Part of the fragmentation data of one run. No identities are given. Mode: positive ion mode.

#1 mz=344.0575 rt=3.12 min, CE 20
(168.1022,100),
(121.0639,52),
(57.0521,45),
(165.0531,43),
(129.0140,42),
(169.0602,41),
(170.0406,39),
(70.0721,37),
(170.0667,37),
(51.9404,36),
(43.0312,35),
(70.0644,35),
(233.1943,34),
(152.0334,32),
(211.1440,31),
(129.1051,31),
(108.0437,29),
(124.9949,29)

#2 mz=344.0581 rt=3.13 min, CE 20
(169.0604,100),
(170.0423,44),
(45.0333,43),
(168.1022,42),
(116.0689,38),
(215.0136,32),
(108.0439,28),
(169.0337,26),
(330.1881,26),
(126.0554,23),
(110.0928,22),
(138.0502,22),
(44.0518,22),
(171.0240,22),
(102.0538,20),
(122.0605,20),
(238.9999,20),
(239.9943,20)

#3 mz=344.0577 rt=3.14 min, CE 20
(45.0333,100),
(169.0606,79),
(150.0913,71),
(148.0751,60),
(211.1422,45),
(122.0607,43),
(169.0375,43),
(215.0146,43),
(138.0318,40),
(344.0568,40),
(151.0749,38),
(97.0282,38),
(113.0328,36),
(152.0332,34),
(170.0426,33),
(134.0978,32),
(288.1911,31),
(55.0553,29)

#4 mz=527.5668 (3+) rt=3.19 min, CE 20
(409.2044,100),
(198.1188,98),
(45.0334,92),
(119.0491,87),
(169.0621,77),
(1138.6207,77),
(177.9973,73),
(466.7383,72),
(196.0826,70),
(322.0760,65),
(131.0449,62),
(204.0494,58),
(264.9590,58),
(288.0842,58),
(288.1139,58),
(274.0901,55),
(329.0836,55),
(298.0931,53)

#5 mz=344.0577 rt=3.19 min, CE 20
(168.1012,100),
(170.0411,92),
(215.0137,84),
(150.0915,83),
(169.0604,77),
(344.0577,74),
(73.0285,59),
(122.6206,40),
(70.0652,40),
(148.0042,36),
(43.0538,30),
(84.0409,28),
(141.0228,28),
(280.1155,28),
(67.0539,27),
(44.0221,27),
(45.0334,27),
(266.0165,27)

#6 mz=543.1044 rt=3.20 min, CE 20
(468.0756,100),
(136.0378,72),
(327.0766,61),
(130.0479,58),
(344.0552,57),
(154.0491,51),
(195.0230,47),
(483.2375,45),
(131.9948,42),
(207.9928,40),
(188.0390,33),
(182.0806,31),
(46.0280,30),
(274.0922,28),
(407.1172,26),
(543.1038,26),
(308.0907,25),
(114.9456,24)

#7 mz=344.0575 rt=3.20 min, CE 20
(344.0579,100),
(169.0604,83),
(170.0422,78),
(215.0156,50),
(73.0275,23),
(88.0383,23),
(113.0222,23),
(109.9675,21),
(152.0350,21),
(136.0740,20),
(56.0478,19),
(153.0404,19),
(178.0861,19),
(111.9609,18),
(206.9952,18),
(60.0804,18),
(120.0456,18),
(126.0537,17)

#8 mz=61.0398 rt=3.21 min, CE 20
(53.0027,100),
(50.0001,71)

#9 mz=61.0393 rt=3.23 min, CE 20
(58.8071,100)

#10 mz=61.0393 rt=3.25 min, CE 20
(40.0273,100)

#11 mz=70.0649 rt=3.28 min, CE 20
(70.0643,100)

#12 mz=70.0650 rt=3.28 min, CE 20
(41.0382,100),
(70.0653,100)

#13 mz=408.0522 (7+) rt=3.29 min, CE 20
(279.5478,100),
(113.0344,67),
(127.0562,67),
(130.9766,63),
(112.0865,61),
(114.0522,61),
(138.0523,60),
(186.0740,59),
(204.0837,51),
(171.0278,45),
(60.0439,39),
(202.0036,36),
(633.2469,35),
(312.0881,33),
(160.0428,32),
(272.9858,29),
(266.0447,27),
(150.0656,16)

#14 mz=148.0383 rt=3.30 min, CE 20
(57.0441,100),
(67.0530,69),
(88.9903,25)

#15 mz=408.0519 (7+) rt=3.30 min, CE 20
(43.0176,100),
(127.0223,81),
(186.0743,75),
(60.0451,72),
(118.8982,70),
(168.0645,66),
(231.0850,66),
(246.0471,58),
(389.1393,58),
(55.9337,56),
(136.0762,52),
(152.1068,52),
(411.1590,48),
(58.9942,42),
(144.0632,41),
(177.9991,41),
(364.0514,34),
(253.9496,33)

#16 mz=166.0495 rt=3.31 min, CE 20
(149.0443,100),
(109.0509,22),
(153.0349,22),
(96.0564,21),
(110.0350,20),
(57.0473,17),
(56.0137,13),
(44.0127,12),
(127.8368,4),
(133.8557,4)

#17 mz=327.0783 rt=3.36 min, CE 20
(327.0784,100),
(175.0426,96),
(156.0333,72),
(151.0715,65),
(149.0417,59),
(57.0687,57),
(283.1298,57),
(89.0588,54),
(152.1086,53),
(170.0428,53),
(280.0731,53),
(163.0154,51),
(238.0284,51),
(156.0783,50),
(134.0287,46),
(156.9732,45),
(309.0640,31),
(150.0534,30)

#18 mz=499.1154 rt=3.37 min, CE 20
(271.0902,100),
(45.0323,99),
(177.0333,90),
(203.9939,70),
(105.0122,55),
(253.0782,55),
(149.0362,50),
(130.0519,49),
(182.0638,48),
(315.1748,48),
(499.1108,48),
(142.0495,47),
(151.9848,43),
(481.1367,42),
(154.0470,41),
(236.0234,40),
(240.1087,39),
(215.0497,38)

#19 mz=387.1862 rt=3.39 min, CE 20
(84.0820,100),
(144.0440,65),
(146.0619,65),
(142.0886,51),
(122.0261,48),
(176.0699,48),
(301.0014,46),
(177.0529,45),
(228.0441,45),
(151.0845,42),
(230.0627,42),
(136.0598,38),
(323.1658,36),
(55.0539,35),
(196.0652,35),
(191.0663,34),
(324.1728,34),
(181.0719,33)

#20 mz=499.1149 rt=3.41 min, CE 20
(130.0481,100),
(225.0836,65),
(271.0920,60),
(131.0453,59),
(352.0659,44),
(298.0500,44),
(499.1162,44),
(144.0642,39),
(301.0201,39),
(187.9768,38),
(300.0482,37),
(180.0503,36),
(161.0367,34),
(285.9996,34),
(334.1092,33),
(223.0211,32),
(313.1490,31),
(438.1897,31)

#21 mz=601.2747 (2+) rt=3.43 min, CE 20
(601.2726,100),
(129.0996,23),
(586.2778,22),
(192.9977,22),
(60.0443,20),
(322.0768,20),
(299.0063,19),
(528.2468,18),
(139.0365,17),
(294.1496,17),
(332.1527,17),
(84.0437,16),
(185.0556,16),
(279.0986,16),
(41.3020,16),
(73.0297,16),
(344.0605,16),
(364.1638,15)

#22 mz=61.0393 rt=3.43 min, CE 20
(61.0310,100)

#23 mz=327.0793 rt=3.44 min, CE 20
(327.0801,100),
(57.0710,68),
(67.0526,58),
(45.0354,46),
(53.0427,44),
(180.0504,42),
(71.0492,41),
(177.9930,40),
(186.1082,36),
(168.0764,35),
(196.0590,35),
(119.0146,32),
(202.0475,31),
(311.0890,28),
(124.0779,27),
(148.0365,27),
(111.0762,26),
(218.1149,24)

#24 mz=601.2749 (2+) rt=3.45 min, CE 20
(601.2737,100),
(344.0558,69),
(428.9653,45),
(114.0684,35),
(86.0582,34),
(254.0219,26),
(396.1723,26),
(443.2027,26),
(373.2119,26),
(142.0516,25),
(497.0378,24),
(592.2767,24),
(130.0496,24),
(141.1028,23),
(438.6981,22),
(106.0665,22),
(667.0973,22),
(602.7884,21)

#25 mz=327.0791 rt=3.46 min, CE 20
(45.0335,100),
(137.9619,31),
(196.0491,31),
(68.0371,28),
(150.0417,24),
(150.0569,22),
(148.0419,21),
(152.0713,20),
(70.0653,19),
(209.0231,18),
(206.9947,14),
(102.0554,12),
(206.0847,7),
(49.3059,5),
(78.0287,5),
(125.1798,5),
(134.2051,5)

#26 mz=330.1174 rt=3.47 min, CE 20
(136.0766,100),
(46.0292,22),
(126.0780,22),
(154.0835,21),
(43.0539,19),
(154.0743,15),
(108.0452,15),
(57.0687,14),
(62.9986,14),
(128.0345,14),
(155.0888,13),
(271.2632,13),
(97.0556,12),
(140.0836,11),
(315.1969,10),
(41.0322,8),
(177.0527,7),
(229.8631,6)

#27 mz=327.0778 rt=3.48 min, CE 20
(45.0351,100),
(57.0685,48),
(149.9875,48),
(133.0855,35),
(58.9943,34),
(147.0478,30),
(174.0380,29),
(152.1082,28),
(186.0914,28),
(198.0375,27),
(134.0611,26),
(283.1360,26),
(148.0419,26),
(139.0011,24),
(240.1357,24),
(115.9541,23),
(305.0420,20),
(280.1199,18)

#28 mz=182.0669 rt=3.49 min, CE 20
(53.0132,100),
(42.0345,91),
(43.0403,79),
(56.0511,55),
(43.0281,53),
(124.0537,45),
(55.0542,44),
(57.0448,42),
(182.0657,39),
(56.0380,39),
(154.0750,35),
(86.0349,32),
(95.0611,9),
(71.8848,8)

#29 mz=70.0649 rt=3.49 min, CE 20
(70.0646,100),
(70.0395,34)

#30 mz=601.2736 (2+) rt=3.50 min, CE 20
(601.2742,100),
(129.1011,73),
(114.0654,40),
(84.0784,36),
(494.2308,36),
(216.1341,31),
(335.1356,27),
(259.0923,27),
(245.1280,25),
(260.0105,25),
(519.2126,25),
(228.0940,22),
(315.1299,22),
(341.0466,22),
(120.0424,22),
(222.1316,21),
(287.1352,21),
(324.0704,21)

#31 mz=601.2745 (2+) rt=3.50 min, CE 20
(601.2739,100),
(84.0801,82),
(85.0391,55),
(114.0640,53),
(279.1407,50),
(206.1615,47),
(391.1349,47),
(171.0935,46),
(593.2558,46),
(345.0609,45),
(259.0888,44),
(204.9651,43),
(602.7759,43),
(141.0656,42),
(182.0666,41),
(196.1068,39),
(203.2184,38),
(280.9942,38)

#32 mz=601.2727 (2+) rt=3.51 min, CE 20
(601.2714,100),
(602.7733,36),
(575.3359,23),
(128.0693,22),
(376.2272,21),
(556.2216,21),
(169.0948,21),
(269.9763,19),
(214.1171,17),
(259.0919,16),
(592.2758,16),
(274.1011,15),
(398.2049,15),
(145.0514,15),
(659.8099,13),
(267.1176,13),
(428.1379,12),
(523.2134,11)

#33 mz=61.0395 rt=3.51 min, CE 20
(53.9242,100)

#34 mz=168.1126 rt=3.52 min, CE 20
(127.0278,100),
(121.0743,88),
(123.0695,79),
(60.0540,78),
(58.0297,72),
(43.0301,60),
(122.0602,41),
(100.0736,34),
(68.0118,24)

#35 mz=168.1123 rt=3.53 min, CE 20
(43.0297,100),
(68.0499,58),
(68.0148,55),
(43.0185,53),
(153.0418,53),
(63.0225,51),
(72.0447,40),
(43.0444,28)

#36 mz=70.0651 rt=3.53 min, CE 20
(44.0494,100),
(70.0643,67)

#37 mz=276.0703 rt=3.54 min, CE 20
(125.0700,100),
(56.0498,48),
(41.0397,46),
(45.0340,40),
(73.0279,38),
(108.0436,32),
(70.0644,28),
(80.0489,25),
(55.0540,21),
(67.0171,20),
(44.0503,19),
(84.0440,18),
(46.0366,17),
(156.0262,17),
(56.0564,17),
(68.9999,17),
(84.0795,17),
(143.0816,16)

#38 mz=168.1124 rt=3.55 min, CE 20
(43.0300,100),
(82.0388,49),
(92.0586,49),
(108.0306,41),
(44.0121,34),
(55.0291,19)

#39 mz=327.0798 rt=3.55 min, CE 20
(71.0872,100),
(44.0475,82),
(327.0797,81),
(120.9984,74),
(149.0401,72),
(133.0384,71),
(136.0996,71),
(73.0296,69),
(163.0389,68),
(151.0305,67),
(122.0603,61),
(198.0372,57),
(183.0972,56),
(183.0190,54),
(150.0473,51),
(156.0254,51),
(244.0716,51),
(176.1048,50)

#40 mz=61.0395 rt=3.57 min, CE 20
(44.9564,100),
(54.3266,100)

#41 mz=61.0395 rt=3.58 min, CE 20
(43.6778,100),
(51.2674,100)

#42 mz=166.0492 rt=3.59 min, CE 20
(43.0301,100),
(57.0447,95),
(148.0390,81),
(54.0349,65),
(65.0121,45)

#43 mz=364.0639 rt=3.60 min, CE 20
(188.0292,100),
(182.0645,70),
(44.0611,67),
(149.0434,65),
(53.9395,56),
(58.9963,52),
(43.0185,49),
(154.0839,49),
(262.0628,49),
(203.0091,48),
(120.0413,42),
(43.0555,40),
(60.0821,39),
(364.0640,38),
(190.0851,37),
(42.0334,34),
(127.0134,34),
(147.0479,32)

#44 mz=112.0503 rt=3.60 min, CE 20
(44.0513,100),
(42.0346,92),
(43.0537,81),
(55.0168,62),
(60.8494,17),
(67.9322,17)

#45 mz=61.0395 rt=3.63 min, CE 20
(60.0808,100)

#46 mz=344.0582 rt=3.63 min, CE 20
(344.0577,100),
(152.0331,68),
(168.1016,67),
(170.0426,67),
(215.0167,55),
(167.0302,52),
(148.0472,40),
(167.0551,35),
(103.0519,29),
(148.0385,28),
(124.9720,27),
(185.0762,26),
(45.0366,24),
(295.0560,24),
(149.0404,23),
(154.0709,22),
(141.0380,22),
(207.0652,22)

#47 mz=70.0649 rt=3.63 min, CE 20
(70.0665,100),
(41.0391,98),
(43.0362,87)

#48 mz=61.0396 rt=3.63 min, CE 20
(44.0129,100),
(45.0576,75),
(43.0547,16)

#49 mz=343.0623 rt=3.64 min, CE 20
(148.0397,100),
(167.0551,95),
(45.0333,62),
(150.0895,54),
(215.0156,37),
(168.0999,36),
(170.0425,33),
(152.0336,27),
(166.0489,25),
(87.0412,23),
(41.0368,22),
(44.0508,22),
(131.0335,22),
(234.9286,21),
(122.0590,20),
(148.0748,20),
(326.1211,20),
(149.0689,20)

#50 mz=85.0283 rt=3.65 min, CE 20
(85.0303,100),
(43.0297,98)

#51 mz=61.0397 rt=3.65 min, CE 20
(43.9836,100),
(42.5283,15)

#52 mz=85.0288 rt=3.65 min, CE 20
(43.0402,100),
(43.0175,43),
(44.0496,32),
(44.6167,10),
(77.2697,10)

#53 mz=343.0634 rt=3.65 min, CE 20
(167.0327,100),
(148.0384,79),
(149.0459,32),
(43.0176,30),
(73.0285,27),
(62.0616,25),
(245.0497,25),
(94.9833,23),
(112.0519,23),
(198.0089,23),
(55.0540,22),
(168.1010,22),
(83.0335,20),
(143.0330,19),
(121.0300,19),
(279.9887,19),
(152.0309,18),
(182.9717,18)

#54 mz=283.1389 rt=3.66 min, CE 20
(110.0696,100),
(45.0334,89),
(44.9920,27),
(71.0888,26),
(69.9987,23),
(73.0660,21),
(70.0644,20),
(55.0539,19),
(130.1127,16),
(265.1217,15),
(265.1580,14),
(68.9972,14),
(103.0758,14),
(129.0264,12),
(130.9619,12),
(148.9270,12),
(57.0341,12),
(206.0913,12)

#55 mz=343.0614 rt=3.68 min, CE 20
(148.0387,100),
(150.0915,41),
(152.0324,29),
(167.0555,23),
(122.0567,19),
(199.0211,18),
(87.8153,18),
(169.0581,16),
(62.0607,14),
(121.0470,14),
(146.9734,14),
(134.0580,13),
(202.0876,13),
(168.0989,13),
(57.0441,12),
(215.0194,12),
(56.0557,11),
(239.0213,11)

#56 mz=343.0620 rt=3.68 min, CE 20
(148.0384,100),
(167.0306,47),
(61.0396,41),
(170.0410,31),
(150.0916,30),
(120.0426,27),
(100.0740,26),
(95.0243,25),
(68.9972,24),
(149.0415,22),
(215.0135,22),
(96.0550,20),
(171.0464,20),
(167.0567,18),
(194.0786,17),
(58.0649,16),
(132.0430,16),
(150.0547,16)

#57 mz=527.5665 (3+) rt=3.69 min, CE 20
(191.0361,100),
(71.0940,89),
(628.7936,86),
(145.0507,83),
(70.0654,71),
(61.0283,69),
(45.0333,64),
(1073.0173,63),
(154.0882,61),
(466.0698,59),
(466.7412,55),
(408.1932,49),
(85.0274,46),
(224.9926,45),
(201.9517,42),
(185.0938,40),
(433.1902,40),
(69.0380,39)

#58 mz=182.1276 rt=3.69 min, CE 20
(124.0481,100),
(56.0487,90),
(154.0725,76),
(80.0268,68),
(55.0319,67),
(53.0382,65),
(53.9972,61),
(65.0387,58),
(42.0325,47),
(166.0493,46),
(68.0465,42),
(96.0561,34)

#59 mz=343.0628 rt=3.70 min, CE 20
(148.0395,100),
(167.0300,31),
(149.0430,24),
(150.0894,21),
(134.0596,17),
(326.1231,16),
(297.0908,15),
(149.0839,14),
(62.0603,14),
(125.1819,14),
(45.0325,13),
(70.0644,13),
(159.0423,13),
(152.0348,13),
(195.1113,12),
(216.0303,12),
(201.0975,11),
(41.0391,11)

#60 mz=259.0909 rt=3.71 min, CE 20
(112.0496,100),
(84.0446,62),
(41.0386,34),
(57.0334,23),
(56.0500,18),
(45.6844,16),
(130.0504,16),
(54.0361,15),
(55.0181,12),
(195.0755,11),
(95.0247,11),
(147.0643,11),
(105.9500,10),
(166.0493,10),
(168.0828,10),
(148.0616,9),
(70.0367,8),
(59.0481,8)

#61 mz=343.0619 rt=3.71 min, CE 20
(148.0382,100),
(167.0300,84),
(215.0133,67),
(168.1034,39),
(170.0397,34),
(167.0553,30),
(166.0869,27),
(326.1316,26),
(73.0275,25),
(175.1192,24),
(42.0113,22),
(136.0797,21),
(55.0544,21),
(57.0699,21),
(168.0624,20),
(150.0895,19),
(284.0359,19),
(208.0066,18)

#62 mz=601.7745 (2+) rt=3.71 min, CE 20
(601.7755,100),
(148.0598,80),
(138.0545,56),
(573.3311,54),
(171.0442,50),
(190.0527,45),
(325.0697,45),
(129.1030,45),
(262.1446,41),
(208.1084,35),
(259.0908,35),
(130.1075,35),
(314.1147,35),
(244.0786,32),
(369.1867,32),
(281.0761,30),
(629.2892,30),
(574.2573,28)

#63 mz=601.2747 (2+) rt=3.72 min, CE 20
(601.2714,100),
(209.0098,19),
(279.0563,19),
(344.0553,18),
(70.0654,17),
(148.0595,15),
(333.9837,14),
(300.1160,12),
(588.2926,11),
(306.1034,11),
(129.1029,11),
(134.0337,11),
(459.2207,11),
(602.7811,11),
(282.1070,10),
(148.0385,10),
(166.1042,10),
(602.9877,9)

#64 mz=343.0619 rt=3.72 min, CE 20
(168.1014,100),
(148.0408,85),
(62.0312,68),
(122.0575,63),
(153.0173,60),
(61.0101,57),
(147.8949,57),
(148.4205,56),
(67.0538,49),
(308.1129,48),
(170.0440,47),
(214.0550,46),
(224.9706,46),
(226.0500,46),
(166.9842,45),
(168.0667,44),
(206.0287,43),
(69.0689,37)

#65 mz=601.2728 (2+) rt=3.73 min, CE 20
(601.2750,100),
(129.1013,53),
(259.0929,49),
(442.2394,26),
(185.0919,24),
(602.7766,24),
(592.7614,18),
(168.1135,18),
(130.0497,17),
(138.0490,17),
(210.0866,16),
(212.1054,15),
(123.0893,14),
(213.0851,14),
(363.1441,14),
(694.3040,14),
(570.2505,13),
(182.0657,13)

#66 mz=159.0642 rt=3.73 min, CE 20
(57.0377,100),
(45.0450,68),
(62.5792,19),
(65.4678,19),
(75.5114,19),
(81.4360,19)

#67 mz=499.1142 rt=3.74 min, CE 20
(424.0818,100),
(298.0530,94),
(130.0506,70),
(184.0588,47),
(353.0675,31),
(481.0993,29),
(177.0353,28),
(253.0802,27),
(219.0995,26),
(271.0929,26),
(138.0561,25),
(177.9996,25),
(425.0830,25),
(217.1340,25),
(381.1269,25),
(205.0633,24),
(122.0262,23),
(161.0087,23)

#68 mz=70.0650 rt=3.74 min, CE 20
(41.9971,100),
(42.0318,84),
(70.0656,55),
(48.9236,13),
(51.5288,13)

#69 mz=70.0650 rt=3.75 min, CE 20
(42.0329,100),
(70.0642,38),
(65.4258,10)

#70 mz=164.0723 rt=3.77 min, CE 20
(41.0394,100),
(44.0202,45),
(123.0438,36),
(46.3101,10),
(57.7249,10),
(126.2213,10),
(144.6293,10)

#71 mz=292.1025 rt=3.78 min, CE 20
(230.1365,100),
(70.0625,73),
(43.0175,54),
(258.1328,51),
(161.0461,50),
(124.0199,45),
(100.9323,42),
(114.0137,38),
(44.9786,37),
(129.0640,34),
(177.0323,34),
(212.1273,34),
(211.0892,32),
(61.0268,17),
(48.0372,14),
(274.0890,14),
(80.0042,8),
(115.0921,8)

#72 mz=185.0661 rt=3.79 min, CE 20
(45.0450,100),
(107.0576,62),
(126.0274,50),
(55.0300,43),
(57.0450,37),
(55.0171,36),
(129.0753,31)

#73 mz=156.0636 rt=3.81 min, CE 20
(43.0289,100),
(43.0350,48),
(72.0540,44),
(56.0371,28),
(85.0653,27),
(156.0670,22),
(68.9203,6),
(89.0451,6),
(106.0487,6)

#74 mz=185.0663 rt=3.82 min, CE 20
(55.0290,100),
(43.0284,79),
(55.0541,66),
(119.0615,55),
(102.0660,48),
(45.0442,44),
(44.0495,42),
(94.0521,38),
(42.0339,37),
(167.0594,31),
(53.0111,19),
(47.5905,8),
(60.8322,8),
(127.7871,8),
(133.6885,8),
(138.7179,8)

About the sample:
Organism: Homo sapiens
Mass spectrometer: Bruker TIMS tof MS
Material: urine
Extract: FASP residue (concentrate)
Sample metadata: chromatography: Reversed phase; Bruker Intensity Solo 1.8 C18-2 (2.1 × 100 mm 1.8 μm 90 Å)
Data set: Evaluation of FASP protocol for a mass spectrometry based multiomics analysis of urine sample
